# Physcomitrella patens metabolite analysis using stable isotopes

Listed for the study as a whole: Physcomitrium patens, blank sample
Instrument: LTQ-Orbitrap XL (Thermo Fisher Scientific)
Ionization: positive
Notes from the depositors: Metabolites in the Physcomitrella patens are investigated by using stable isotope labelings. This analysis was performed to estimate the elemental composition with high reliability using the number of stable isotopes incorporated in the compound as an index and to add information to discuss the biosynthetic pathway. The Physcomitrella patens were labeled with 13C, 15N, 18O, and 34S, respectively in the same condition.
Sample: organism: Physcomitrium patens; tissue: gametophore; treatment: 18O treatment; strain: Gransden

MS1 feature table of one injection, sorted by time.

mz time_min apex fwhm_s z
338.361 48.00 2.2e4 57 -
778.545 48.00 2.1e4 67 -
619.503 48.03 2.4e4 65 -
795.572 48.07 1.3e5 69 -
794.569 48.07 1.0e5 65 -
327.271 48.07 7.8e4 546 -
792.562 48.07 6.4e4 69 -
615.489 48.07 4.5e4 62 -
616.493 48.07 4.0e4 60 -
471.379 48.07 2.7e4 11 -
791.479 48.11 1.4e5 16 1
796.575 48.11 1.2e5 67 -
537.150 48.11 1.1e5 367 -
519.139 48.11 1.1e5 353 -
797.579 48.11 1.1e5 72 1
793.565 48.11 8.8e4 69 -
629.426 48.11 5.9e4 16 1
800.589 48.11 4.3e4 70 1
831.471 48.11 4.0e4 18 1
539.146 48.11 2.6e4 350 1
521.136 48.11 2.6e4 318 -
467.373 48.11 2.5e4 16 1
678.479 48.11 2.3e4 16 -
373.098 48.15 5.1e4 459 -
568.192 48.15 3.0e4 225 -
704.486 48.18 7.6e4 16 1
618.500 48.18 2.8e4 69 -
368.425 48.26 8.4e4 21 1
280.263 48.26 2.0e4 12 -
744.481 48.34 4.3e4 17 1
748.463 48.34 2.3e4 26 -
796.476 48.38 1.2e5 12 1
279.159 48.47 6.7e4 27 -
149.023 48.47 4.3e4 15 -
724.463 48.55 1.2e5 12 1
689.426 48.55 6.9e4 12 -
527.374 48.55 6.8e4 12 -
394.317 48.55 2.6e4 12 -
729.419 48.55 2.1e4 12 -
650.439 48.59 7.4e4 47 1
925.533 48.59 4.0e4 37 1
590.426 48.59 2.0e4 27 -
651.435 48.63 6.7e4 47 1
636.424 48.67 4.0e4 17 1
580.468 48.67 2.1e4 146 -
826.516 48.71 1.4e5 18 1
350.290 48.71 8.0e4 13 -
562.462 48.71 5.0e4 47 -
578.461 48.71 4.7e4 138 -
378.322 48.71 4.5e4 13 -
791.479 48.71 4.2e4 18 1
333.264 48.71 3.8e4 10 -
355.246 48.71 3.0e4 13 -
227.201 48.71 2.1e4 13 -
560.455 48.76 1.0e5 50 -
372.101 48.76 8.2e4 426 -
563.465 48.76 3.7e4 50 -
564.469 48.76 2.3e4 50 -
642.436 48.76 2.2e4 46 -
576.455 48.80 1.1e5 149 1
561.459 48.80 7.6e4 50 -
642.211 48.80 4.9e4 317 -
586.434 48.80 4.5e4 40 -
579.465 48.80 3.2e4 105 -
383.258 48.80 2.2e4 15 -
720.481 48.84 2.2e4 18 -
527.374 48.88 1.6e5 13 1
729.419 48.88 5.2e4 13 1
670.468 48.88 2.9e4 53 1
707.437 48.88 2.1e4 13 -
752.495 48.88 2.1e4 13 -
663.499 48.92 9.3e4 35 1
567.420 48.92 9.1e4 45 -
349.274 48.92 2.1e4 23 -
552.403 48.97 7.3e4 18 1
987.605 49.01 2.3e4 38 -
684.424 49.05 1.6e5 15 1
838.524 49.05 1.2e5 15 1
1009.587 49.05 4.2e4 43 1
359.258 49.05 2.2e4 35 -
495.427 49.09 2.7e4 13 -
298.217 49.18 3.8e4 13 -
688.464 49.18 2.9e4 15 1
665.387 49.18 2.5e4 18 1
481.353 49.18 2.5e4 18 -
686.448 49.22 2.7e4 13 -
433.379 49.22 2.2e4 10 -
942.617 49.26 2.8e4 31 1
738.515 49.35 1.1e5 28 1
935.640 49.35 6.6e4 54 -
932.631 49.35 2.7e4 49 -
762.493 49.35 2.5e4 36 -
936.644 49.39 7.7e4 52 1
934.636 49.39 4.8e4 47 -
613.483 49.39 4.3e4 34 -
933.634 49.39 4.0e4 41 -
959.570 49.39 2.5e4 34 1
775.536 49.39 2.0e4 31 1
370.331 49.44 2.3e4 13 -
375.322 49.48 3.5e4 16 -
172.133 49.48 2.7e4 10 -
188.128 49.48 2.4e4 10 -
226.159 49.52 7.7e4 13 -
644.494 49.52 2.0e4 31 -
956.621 49.57 4.3e4 37 1
776.573 49.61 3.0e4 16 1
608.401 49.70 6.3e4 18 1
706.207 49.70 2.1e4 255 -
814.523 49.74 4.8e4 23 1
860.588 49.74 4.6e4 42 1
852.532 49.74 3.5e4 13 1
600.468 49.78 2.1e4 34 -
732.547 49.83 4.3e4 16 1
660.423 49.83 2.4e4 21 1
744.562 49.87 5.0e4 52 -
310.310 49.91 1.6e5 26 1
287.233 49.91 3.5e4 111 -
170.160 49.91 2.7e4 42 -
842.591 49.91 2.5e4 111 1
339.312 49.91 2.4e4 149 -
992.628 49.91 2.1e4 42 1
328.285 49.96 4.4e4 67 -
700.463 49.96 3.1e4 13 1
643.210 49.96 2.1e4 252 -
641.572 49.96 2.0e4 332 1
990.682 50.00 8.4e4 44 1
680.458 50.00 4.3e4 13 1
960.652 50.00 3.1e4 44 -
921.634 50.00 3.0e4 54 -
805.583 50.00 2.5e4 52 1
688.521 50.04 5.9e4 15 1
922.635 50.04 2.8e4 54 -
643.530 50.09 6.5e4 47 -
172.133 50.09 4.3e4 13 -
958.647 50.09 3.9e4 47 -
961.656 50.09 3.7e4 44 -
923.639 50.09 2.8e4 59 -
375.322 50.09 2.0e4 13 -
989.679 50.13 1.1e5 47 -
411.278 50.13 1.0e5 15 1
409.274 50.13 9.5e4 15 1
644.533 50.13 5.1e4 47 -
660.541 50.13 5.0e4 34 1
962.660 50.13 4.6e4 44 1
789.504 50.13 3.7e4 36 1
645.537 50.13 3.7e4 47 1
924.644 50.13 3.4e4 52 1
990.621 50.13 3.3e4 34 1
989.618 50.13 2.7e4 44 -
282.279 50.13 2.3e4 49 -
403.233 50.17 4.7e4 13 -
959.650 50.17 4.0e4 47 -
619.425 50.17 3.7e4 39 1
603.418 50.17 3.4e4 51 -
904.600 50.17 3.4e4 52 1
368.316 50.17 2.1e4 21 -
994.696 50.17 2.0e4 44 -
644.495 50.26 5.2e4 16 1
503.373 50.35 2.9e4 10 -
665.426 50.35 2.6e4 18 -
920.631 50.35 2.0e4 46 -
588.441 50.39 4.5e4 74 -
662.448 50.39 2.6e4 15 1
591.451 50.39 2.1e4 79 -
576.296 50.43 5.4e4 13 -
573.296 50.43 3.6e4 10 -
559.281 50.43 2.8e4 10 -
833.609 50.43 2.6e4 64 -
922.652 50.43 2.1e4 41 -
755.434 50.47 1.4e5 28 1
733.452 50.47 1.0e5 13 1
600.468 50.47 6.5e4 15 1
771.408 50.47 4.5e4 15 1
361.253 50.47 2.0e4 15 -
599.410 50.52 1.6e5 36 1
778.510 50.52 1.0e5 13 1
697.431 50.52 3.7e4 13 -
535.378 50.52 2.9e4 13 -
765.498 50.52 2.4e4 13 1
712.463 50.56 9.0e4 20 1
274.159 50.56 8.0e4 10 -
631.191 50.56 6.3e4 295 -
585.431 50.56 5.9e4 74 -
743.550 50.56 3.1e4 33 -
794.578 50.56 3.0e4 44 1
590.448 50.56 2.8e4 84 -
927.655 50.56 2.0e4 57 -
700.463 50.60 7.1e4 13 1
587.438 50.60 3.7e4 95 -
745.556 50.60 3.3e4 33 -
744.552 50.60 3.2e4 33 -
747.563 50.60 2.6e4 36 1
576.375 50.60 2.1e4 18 -
589.444 50.65 3.7e4 97 -
643.512 50.69 5.5e4 56 -
834.613 50.69 2.9e4 71 1
985.587 50.73 1.0e5 50 1
645.519 50.73 4.1e4 50 -
646.523 50.73 3.2e4 53 1
805.565 50.73 2.6e4 56 1
